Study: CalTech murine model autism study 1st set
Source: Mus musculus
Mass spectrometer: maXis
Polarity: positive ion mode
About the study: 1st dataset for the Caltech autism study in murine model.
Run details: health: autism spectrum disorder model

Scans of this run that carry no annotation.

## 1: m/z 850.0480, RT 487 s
121.995 / 638; 157.039 / 944; 178.115 / 714; 266.930 / 995; 285.122 / 612; 334.804 / 765; 342.933 / 510; 347.799 / 612; 367.284 / 765; 381.288 / 663; 386.070 / 536; 388.986 / 714; 477.074 / 510; 489.796 / 765; 604.505 / 791; 653.533 / 688; 659.026 / 561; 674.802 / 510; 675.628 / 740; 675.976 / 867; 719.673 / 587; 782.982 / 510; 808.002 / 9999; 809.009 / 893; 845.138 / 536; 847.512 / 638; 847.638 / 561; 850.043 / 2986

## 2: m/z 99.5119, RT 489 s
88.002 / 2127; 92.939 / 2446; 96.009 / 3510; 97.009 / 9999

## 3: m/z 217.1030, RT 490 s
133.927 / 1588; 135.925 / 650; 154.978 / 830; 169.953 / 867; 174.955 / 758; 176.099 / 614; 217.102 / 9999

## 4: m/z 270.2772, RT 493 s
83.085 / 807; 135.081 / 628; 166.981 / 718; 168.999 / 1390; 187.986 / 1659; 189.113 / 852; 189.992 / 1435; 190.107 / 986; 205.994 / 538; 230.135 / 1121; 252.875 / 1435; 270.280 / 9999

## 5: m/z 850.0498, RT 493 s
255.039 / 559; 268.004 / 513; 283.999 / 629; 325.128 / 606; 325.864 / 792; 451.952 / 1258; 486.533 / 583; 496.855 / 489; 502.100 / 629; 509.936 / 583; 523.964 / 979; 524.516 / 723; 551.385 / 489; 563.973 / 1468; 587.461 / 489; 629.912 / 769; 630.192 / 769; 656.337 / 583; 675.978 / 956; 688.903 / 466; 703.984 / 536; 772.752 / 489; 784.317 / 466; 787.223 / 513; 807.995 / 9999; 809.025 / 1468; 846.452 / 559; 850.045 / 1305

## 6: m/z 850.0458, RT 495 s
156.103 / 652; 164.007 / 788; 167.091 / 625; 238.955 / 598; 246.918 / 625; 264.041 / 598; 302.931 / 652; 321.896 / 625; 379.173 / 625; 397.136 / 625; 437.754 / 707; 448.276 / 788; 453.942 / 652; 523.924 / 652; 523.953 / 652; 543.963 / 1059; 564.963 / 652; 587.379 / 761; 675.983 / 1766; 730.425 / 679; 807.786 / 625; 807.924 / 1114; 807.992 / 9999; 808.716 / 625; 809.003 / 1059; 846.560 / 978; 846.727 / 1250; 850.050 / 3723

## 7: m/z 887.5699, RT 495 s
119.086 / 746; 197.058 / 515; 204.175 / 515; 222.115 / 426; 247.091 / 426; 267.262 / 515; 269.222 / 515; 278.216 / 391; 299.258 / 497; 305.978 / 799; 313.272 / 426; 339.293 / 426; 341.303 / 1208; 342.312 / 622; 343.256 / 426; 425.177 / 409; 430.084 / 444; 438.258 / 799; 442.387 / 693; 471.289 / 444; 549.754 / 479; 583.317 / 426; 627.536 / 9999; 628.536 / 5771; 629.478 / 923; 762.056 / 568; 805.391 / 444; 884.494 / 657

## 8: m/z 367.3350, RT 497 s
81.070 / 1344; 105.033 / 751; 133.104 / 1106; 145.103 / 1778; 147.114 / 1146; 159.115 / 672; 161.131 / 870; 187.145 / 988; 198.852 / 790; 201.003 / 1186; 204.021 / 870; 213.155 / 1146; 251.813 / 790; 261.887 / 514; 267.185 / 909; 285.258 / 632; 305.916 / 751; 311.068 / 1106; 312.279 / 632; 342.111 / 672; 365.150 / 790; 365.189 / 632; 367.331 / 9999

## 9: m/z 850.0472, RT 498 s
80.057 / 810; 155.973 / 691; 168.037 / 691; 184.076 / 751; 268.923 / 660; 274.980 / 841; 296.022 / 871; 299.917 / 630; 330.285 / 751; 347.008 / 630; 400.880 / 691; 417.219 / 630; 422.091 / 871; 456.777 / 781; 473.937 / 660; 493.799 / 630; 563.958 / 1111; 651.525 / 630; 675.976 / 1382; 676.800 / 630; 682.868 / 630; 749.075 / 630; 789.978 / 841; 807.756 / 841; 807.994 / 9999; 808.379 / 781; 809.017 / 1291; 850.039 / 3903

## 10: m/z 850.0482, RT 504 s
184.066 / 1185; 190.010 / 1611; 206.170 / 995; 245.937 / 1374; 295.154 / 1516; 317.934 / 1042; 323.002 / 1800; 368.977 / 1564; 411.010 / 1185; 449.346 / 948; 471.945 / 853; 497.163 / 995; 524.267 / 948; 560.731 / 948; 561.985 / 1327; 563.948 / 1138; 628.851 / 900; 634.015 / 1232; 637.399 / 1279; 676.000 / 1611; 763.525 / 900; 782.326 / 900; 807.567 / 1232; 808.000 / 9999; 809.001 / 3222; 810.010 / 1185; 846.587 / 1327; 850.050 / 3318

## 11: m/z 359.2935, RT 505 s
95.081 / 1074; 105.065 / 1214; 110.968 / 791; 119.087 / 593; 121.097 / 847; 133.095 / 1412; 137.133 / 649; 137.971 / 593; 147.113 / 678; 149.129 / 763; 157.095 / 593; 161.000 / 932; 173.136 / 876; 181.115 / 508; 190.903 / 706; 192.184 / 791; 211.151 / 678; 213.095 / 678; 219.138 / 678; 232.208 / 706; 237.180 / 763; 247.169 / 847; 261.187 / 1045; 270.129 / 621; 313.266 / 678; 357.144 / 1074; 357.279 / 678; 359.296 / 9999

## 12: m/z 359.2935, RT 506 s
80.947 / 4232; 95.088 / 4808; 109.062 / 5000; 117.089 / 4808; 121.095 / 5382; 147.111 / 4038; 148.118 / 4423; 162.910 / 5382; 173.094 / 4423; 173.131 / 6540; 177.160 / 8463; 178.126 / 4038; 178.166 / 6152; 184.887 / 4038; 189.162 / 5961; 192.023 / 5382; 211.136 / 4038; 217.193 / 7305; 218.203 / 6540; 233.217 / 4232; 246.222 / 5191; 257.194 / 9999; 278.218 / 5000; 288.205 / 4423; 289.211 / 4232; 335.829 / 4423; 340.072 / 5000; 357.261 / 3847

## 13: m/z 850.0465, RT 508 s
128.952 / 737; 144.047 / 1003; 173.997 / 826; 180.878 / 796; 259.209 / 1150; 328.963 / 708; 360.957 / 737; 385.243 / 826; 389.294 / 708; 390.812 / 649; 440.263 / 826; 520.512 / 679; 533.268 / 1003; 549.549 / 619; 603.526 / 649; 611.931 / 679; 641.270 / 708; 675.980 / 1799; 678.012 / 973; 718.904 / 679; 802.515 / 708; 808.000 / 9999; 809.006 / 2005; 809.986 / 1033; 835.485 / 914; 842.996 / 737; 846.547 / 1062; 850.044 / 9467

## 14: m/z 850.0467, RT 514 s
88.045 / 860; 191.057 / 860; 197.009 / 1255; 228.909 / 968; 237.941 / 788; 245.938 / 1577; 249.904 / 1039; 268.972 / 825; 304.041 / 752; 326.235 / 968; 336.057 / 896; 337.951 / 860; 349.172 / 752; 400.031 / 825; 429.991 / 788; 447.155 / 788; 506.680 / 825; 529.109 / 752; 563.963 / 825; 610.554 / 1147; 675.976 / 1936; 695.980 / 752; 699.086 / 752; 760.544 / 1147; 794.519 / 1612; 807.994 / 9999; 809.006 / 2473; 850.047 / 2795

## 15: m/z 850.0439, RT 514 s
161.979 / 710; 175.987 / 789; 184.073 / 553; 184.890 / 737; 188.959 / 553; 218.906 / 658; 245.940 / 605; 254.848 / 632; 284.185 / 789; 321.970 / 605; 339.943 / 789; 359.941 / 632; 379.859 / 632; 434.823 / 553; 441.210 / 684; 444.987 / 632; 488.319 / 684; 542.092 / 684; 543.941 / 605; 586.525 / 763; 604.603 / 763; 607.067 / 658; 630.275 / 579; 699.435 / 763; 808.002 / 9999; 809.009 / 1526; 815.248 / 579; 850.042 / 3630

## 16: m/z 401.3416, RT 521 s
97.064 / 1297; 117.955 / 1731; 138.133 / 1250; 140.070 / 1153; 140.983 / 961; 145.099 / 1297; 161.020 / 961; 179.144 / 865; 189.128 / 1153; 199.098 / 1827; 199.968 / 1250; 210.916 / 1297; 219.137 / 1250; 220.219 / 914; 268.834 / 961; 300.820 / 1202; 310.850 / 1153; 330.860 / 865; 334.873 / 914; 356.187 / 865; 358.124 / 1009; 359.239 / 1153; 365.324 / 865; 365.955 / 1394; 381.304 / 961; 383.325 / 2212; 399.316 / 1202; 401.344 / 9999

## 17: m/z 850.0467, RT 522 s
135.036 / 1202; 185.988 / 1153; 208.930 / 1153; 212.915 / 1058; 245.937 / 1346; 246.929 / 1827; 351.063 / 1587; 353.309 / 1346; 384.697 / 1058; 410.971 / 1346; 420.855 / 1538; 435.141 / 1009; 451.316 / 1009; 462.711 / 1394; 466.321 / 1346; 638.898 / 1202; 642.765 / 1538; 651.533 / 1682; 675.965 / 1634; 768.642 / 1394; 784.610 / 1443; 808.010 / 9999; 808.997 / 2403; 810.500 / 1202; 826.889 / 1731; 834.514 / 1587; 835.521 / 1490; 850.053 / 4567

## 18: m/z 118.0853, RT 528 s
94.942 / 955; 118.086 / 9999

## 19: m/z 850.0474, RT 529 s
82.945 / 713; 140.973 / 735; 184.069 / 1218; 243.953 / 598; 245.935 / 1149; 253.956 / 552; 257.927 / 552; 283.999 / 1011; 292.099 / 529; 337.948 / 735; 339.944 / 804; 350.977 / 506; 515.973 / 897; 584.969 / 666; 586.567 / 575; 590.740 / 575; 675.987 / 1218; 722.623 / 552; 722.663 / 782; 783.568 / 552; 806.421 / 666; 807.998 / 9999; 808.547 / 666; 808.877 / 552; 809.007 / 2737; 846.572 / 644; 846.682 / 529; 850.052 / 3357

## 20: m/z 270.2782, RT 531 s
176.082 / 634; 185.107 / 423; 213.988 / 695; 244.929 / 785; 245.966 / 997; 252.134 / 544; 270.281 / 9999

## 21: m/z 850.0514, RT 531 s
125.036 / 682; 184.074 / 844; 230.089 / 942; 293.184 / 812; 313.272 / 1006; 320.995 / 682; 328.961 / 1493; 352.715 / 779; 374.109 / 844; 393.178 / 812; 411.942 / 682; 434.076 / 1039; 501.856 / 682; 505.769 / 682; 519.316 / 1104; 523.957 / 812; 543.967 / 1104; 563.967 / 1071; 579.575 / 714; 650.706 / 649; 675.967 / 1006; 755.968 / 682; 780.457 / 844; 784.963 / 714; 806.467 / 746; 807.997 / 9999; 809.003 / 3635; 847.560 / 746

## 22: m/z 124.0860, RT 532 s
123.055 / 1534; 123.962 / 1398; 124.038 / 657; 124.087 / 9999

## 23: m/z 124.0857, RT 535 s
115.965 / 324; 124.086 / 9999

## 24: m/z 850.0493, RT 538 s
140.072 / 718; 173.991 / 688; 175.022 / 718; 180.880 / 1078; 183.954 / 659; 203.130 / 839; 305.979 / 718; 340.923 / 778; 350.948 / 748; 377.097 / 778; 387.204 / 839; 449.957 / 688; 471.954 / 808; 530.272 / 808; 563.951 / 688; 665.471 / 778; 666.523 / 659; 675.977 / 3293; 684.995 / 928; 733.916 / 688; 789.912 / 718; 790.402 / 748; 807.997 / 9999; 808.992 / 2306; 841.360 / 778; 846.387 / 958; 847.948 / 839; 850.038 / 3503

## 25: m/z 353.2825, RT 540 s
77.000 / 649; 87.046 / 1527; 98.069 / 725; 131.093 / 992; 132.985 / 916; 151.103 / 1030; 195.102 / 992; 230.133 / 954; 244.071 / 1374; 251.127 / 916; 309.881 / 801; 331.301 / 572; 349.301 / 801; 350.326 / 1412; 351.160 / 1297; 353.280 / 9999

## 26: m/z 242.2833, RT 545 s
124.121 / 1478; 165.084 / 1162; 170.980 / 1021; 177.955 / 669; 182.122 / 986; 184.880 / 458; 202.094 / 986; 219.198 / 704; 226.178 / 845; 242.280 / 9999

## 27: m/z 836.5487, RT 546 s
85.084 / 959; 95.091 / 1279; 119.083 / 1454; 119.874 / 1424; 159.116 / 1250; 161.100 / 988; 184.072 / 2180; 201.130 / 1250; 219.130 / 872; 249.269 / 1105; 287.025 / 727; 307.241 / 930; 341.309 / 814; 367.258 / 785; 385.273 / 2588; 398.261 / 901; 562.028 / 1163; 646.243 / 727; 651.536 / 9999; 652.541 / 4331; 653.541 / 6396; 655.556 / 1599; 655.588 / 1628; 656.570 / 930; 657.569 / 959; 670.656 / 843; 807.995 / 785; 836.553 / 6015

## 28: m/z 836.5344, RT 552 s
83.087 / 528; 122.102 / 655; 123.116 / 492; 146.986 / 765; 165.121 / 583; 167.055 / 601; 171.114 / 1221; 184.071 / 1584; 201.178 / 692; 221.144 / 510; 233.084 / 492; 245.938 / 655; 257.168 / 710; 267.265 / 547; 276.159 / 547; 341.301 / 2221; 342.315 / 692; 385.263 / 710; 457.349 / 601; 480.303 / 510; 510.297 / 601; 577.506 / 911; 636.297 / 565; 651.538 / 9999; 652.538 / 2477; 653.541 / 2095; 655.567 / 619; 747.512 / 674

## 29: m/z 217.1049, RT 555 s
80.949 / 724; 90.974 / 1087; 133.920 / 399; 157.010 / 507; 174.950 / 399; 176.103 / 797; 213.148 / 1232; 217.107 / 9999

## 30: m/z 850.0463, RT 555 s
152.999 / 815; 171.198 / 1379; 175.983 / 721; 184.073 / 5361; 223.091 / 1003; 235.250 / 721; 237.957 / 1034; 254.976 / 815; 267.275 / 1097; 286.829 / 1160; 309.905 / 940; 320.914 / 1254; 395.197 / 784; 449.959 / 1034; 504.352 / 721; 553.520 / 815; 605.580 / 1034; 649.523 / 659; 665.512 / 1003; 672.756 / 690; 675.975 / 1317; 714.028 / 752; 807.926 / 1629; 808.003 / 9999; 808.881 / 815; 808.986 / 1191; 846.558 / 784; 850.043 / 3823

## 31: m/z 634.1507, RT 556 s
210.007 / 717; 227.041 / 549; 228.056 / 950; 260.946 / 612; 270.982 / 675; 285.010 / 612; 287.030 / 506; 298.097 / 907; 299.059 / 549; 302.797 / 485; 304.017 / 886; 317.964 / 696; 329.861 / 527; 353.201 / 760; 357.044 / 570; 358.055 / 485; 372.106 / 570; 373.096 / 1182; 432.098 / 506; 445.101 / 506; 448.105 / 527; 472.233 / 633; 490.996 / 591; 559.628 / 549; 596.149 / 506; 626.804 / 570; 627.190 / 485; 634.150 / 9999

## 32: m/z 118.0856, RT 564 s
76.931 / 1050; 118.085 / 9999

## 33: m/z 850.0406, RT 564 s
184.072 / 591; 236.964 / 726; 239.233 / 565; 247.934 / 591; 299.258 / 1183; 327.317 / 565; 341.131 / 914; 343.221 / 672; 408.816 / 618; 411.929 / 672; 458.802 / 538; 470.747 / 645; 518.790 / 779; 550.721 / 1102; 628.188 / 806; 648.512 / 645; 665.531 / 941; 675.961 / 860; 677.992 / 645; 693.985 / 699; 726.247 / 887; 766.496 / 618; 808.003 / 9999; 809.005 / 1210; 814.456 / 565; 846.560 / 1129; 846.687 / 806; 850.046 / 4382

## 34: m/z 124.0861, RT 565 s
123.054 / 1313; 123.091 / 333; 123.964 / 333; 124.027 / 412; 124.085 / 9999

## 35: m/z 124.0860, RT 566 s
116.972 / 326; 124.086 / 9999

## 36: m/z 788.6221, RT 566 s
77.042 / 175; 83.046 / 204; 86.093 / 233; 93.031 / 182; 110.109 / 204; 125.000 / 627; 140.077 / 226; 184.072 / 9999; 184.215 / 255; 185.077 / 583; 247.245 / 175; 294.139 / 219; 322.210 / 204; 339.253 / 175; 352.291 / 284; 354.292 / 372; 506.290 / 248; 602.031 / 233; 603.510 / 292; 605.486 / 328; 605.551 / 3564; 606.547 / 940; 607.556 / 321; 784.545 / 248; 785.568 / 248; 786.520 / 335; 786.602 / 1261; 788.614 / 4846

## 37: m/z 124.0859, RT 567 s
83.062 / 349; 124.086 / 9999

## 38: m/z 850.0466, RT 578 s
119.084 / 1132; 184.072 / 6459; 265.275 / 1132; 267.261 / 1179; 286.855 / 1179; 286.983 / 1179; 299.929 / 1132; 383.298 / 1132; 404.307 / 1415; 413.287 / 1132; 420.047 / 1415; 500.049 / 1226; 501.999 / 1415; 523.960 / 1368; 579.530 / 1415; 649.520 / 1604; 654.562 / 1321; 655.573 / 1132; 667.538 / 2170; 668.525 / 1981; 675.983 / 1462; 712.649 / 1510; 807.990 / 9999; 808.983 / 3491; 813.467 / 1132; 819.848 / 2029; 846.473 / 1462; 850.058 / 5566

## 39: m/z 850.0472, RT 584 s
93.071 / 1128; 184.071 / 2383; 186.085 / 909; 238.253 / 1097; 279.005 / 878; 285.806 / 1097; 325.176 / 1003; 339.290 / 2131; 398.269 / 1160; 431.942 / 1191; 471.954 / 1505; 552.274 / 878; 583.965 / 1254; 647.810 / 878; 649.526 / 2101; 650.536 / 1222; 651.090 / 972; 667.527 / 3039; 668.551 / 1254; 675.974 / 2477; 687.669 / 1003; 806.457 / 972; 807.896 / 1160; 808.004 / 9999; 809.005 / 3635; 810.004 / 1003; 848.196 / 1003; 850.054 / 7211

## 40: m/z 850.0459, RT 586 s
131.083 / 648; 146.976 / 603; 153.125 / 648; 168.094 / 513; 184.076 / 1161; 208.218 / 536; 226.914 / 669; 248.239 / 580; 257.010 / 759; 503.953 / 648; 553.599 / 826; 641.893 / 781; 650.522 / 1027; 655.963 / 1049; 667.547 / 2990; 669.458 / 625; 670.493 / 603; 675.892 / 513; 675.980 / 1384; 677.079 / 580; 791.455 / 536; 795.791 / 714; 808.002 / 9999; 809.003 / 1986; 834.302 / 558; 835.764 / 513; 847.119 / 759; 850.044 / 4174

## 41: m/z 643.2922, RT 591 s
87.048 / 1147; 213.115 / 688; 219.003 / 590; 238.096 / 655; 267.117 / 525; 333.954 / 820; 359.130 / 885; 367.044 / 754; 377.780 / 721; 399.073 / 557; 400.130 / 853; 402.087 / 623; 406.812 / 557; 434.687 / 590; 442.219 / 623; 483.865 / 1180; 510.659 / 1016; 519.257 / 655; 562.617 / 525; 578.584 / 590; 587.060 / 688; 633.765 / 754; 640.178 / 754; 640.404 / 4426; 640.535 / 820; 640.920 / 787; 641.414 / 754; 643.294 / 9999

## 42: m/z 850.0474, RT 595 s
87.041 / 748; 102.054 / 718; 117.089 / 748; 135.113 / 688; 184.072 / 2873; 198.970 / 958; 245.936 / 1288; 247.175 / 1108; 305.978 / 1048; 306.002 / 898; 340.923 / 988; 439.360 / 748; 440.004 / 718; 445.916 / 958; 451.949 / 1167; 496.345 / 1078; 497.935 / 868; 506.506 / 808; 548.169 / 958; 578.480 / 748; 638.936 / 868; 655.988 / 718; 663.511 / 748; 675.955 / 1288; 696.003 / 778; 808.005 / 9999; 809.001 / 1467; 850.050 / 1857

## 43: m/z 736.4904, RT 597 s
79.054 / 458; 86.094 / 207; 95.084 / 276; 109.099 / 359; 119.084 / 359; 124.998 / 226; 129.072 / 330; 131.083 / 290; 143.085 / 251; 145.096 / 177; 184.073 / 8261; 193.193 / 222; 211.204 / 660; 227.148 / 187; 285.245 / 379; 292.103 / 241; 354.281 / 350; 385.271 / 906; 386.277 / 202; 551.531 / 197; 595.338 / 330; 595.471 / 9999; 596.475 / 3757; 597.493 / 251; 732.538 / 197; 734.502 / 359; 734.571 / 3308; 736.493 / 5688

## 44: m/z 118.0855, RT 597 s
112.967 / 634; 118.084 / 9999

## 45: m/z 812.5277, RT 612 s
109.101 / 776; 117.068 / 1045; 146.979 / 809; 173.137 / 624; 184.072 / 9999; 185.076 / 1231; 203.178 / 759; 207.996 / 1484; 217.119 / 539; 267.260 / 573; 269.217 / 759; 341.306 / 1265; 361.275 / 708; 363.291 / 624; 385.260 / 826; 568.283 / 776; 623.042 / 624; 627.531 / 3051; 628.547 / 1618; 629.552 / 2057; 631.574 / 725; 671.500 / 5497; 672.426 / 557; 672.507 / 3237; 751.525 / 590; 804.543 / 573; 810.601 / 1754; 812.532 / 4907

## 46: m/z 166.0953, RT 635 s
120.075 / 7735; 124.086 / 9999

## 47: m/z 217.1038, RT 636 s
90.976 / 1060; 109.072 / 1106; 151.942 / 2212; 174.954 / 1843; 175.961 / 876; 176.052 / 784; 176.952 / 876; 215.152 / 829; 217.101 / 9999

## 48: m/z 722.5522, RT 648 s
90.974 / 178; 135.002 / 171; 145.099 / 164; 184.033 / 171; 184.073 / 3237; 186.074 / 239; 198.123 / 335; 223.153 / 239; 361.270 / 649; 362.241 / 205; 437.303 / 164; 476.317 / 191; 486.254 / 171; 521.472 / 253; 542.489 / 471; 551.510 / 178; 560.489 / 191; 581.524 / 191; 583.508 / 328; 599.485 / 164; 666.468 / 266; 667.421 / 218; 704.536 / 205; 719.139 / 184; 720.454 / 376; 720.593 / 813; 720.973 / 178; 722.552 / 9999

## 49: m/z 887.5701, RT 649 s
93.070 / 457; 119.085 / 687; 123.115 / 417; 133.098 / 700; 146.982 / 781; 203.184 / 1090; 250.272 / 471; 259.227 / 404; 270.929 / 417; 320.311 / 404; 325.192 / 485; 341.304 / 2059; 342.302 / 700; 361.263 / 807; 361.289 / 606; 377.253 / 498; 561.483 / 417; 625.502 / 431; 627.537 / 9999; 628.536 / 4926; 629.392 / 444; 629.548 / 1333; 722.557 / 727; 752.519 / 525; 797.485 / 417; 829.561 / 606; 884.525 / 1225; 885.517 / 485

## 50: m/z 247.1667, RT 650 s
124.060 / 1279; 124.086 / 9999; 148.088 / 1473; 162.903 / 543; 164.116 / 1008; 165.114 / 1047; 177.094 / 969; 189.116 / 1047; 212.874 / 543; 247.169 / 6005

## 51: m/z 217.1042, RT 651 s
80.947 / 745; 136.082 / 712; 148.976 / 745; 151.942 / 1003; 159.076 / 777; 160.075 / 1068; 174.956 / 550; 175.940 / 712; 192.967 / 615; 217.104 / 9999
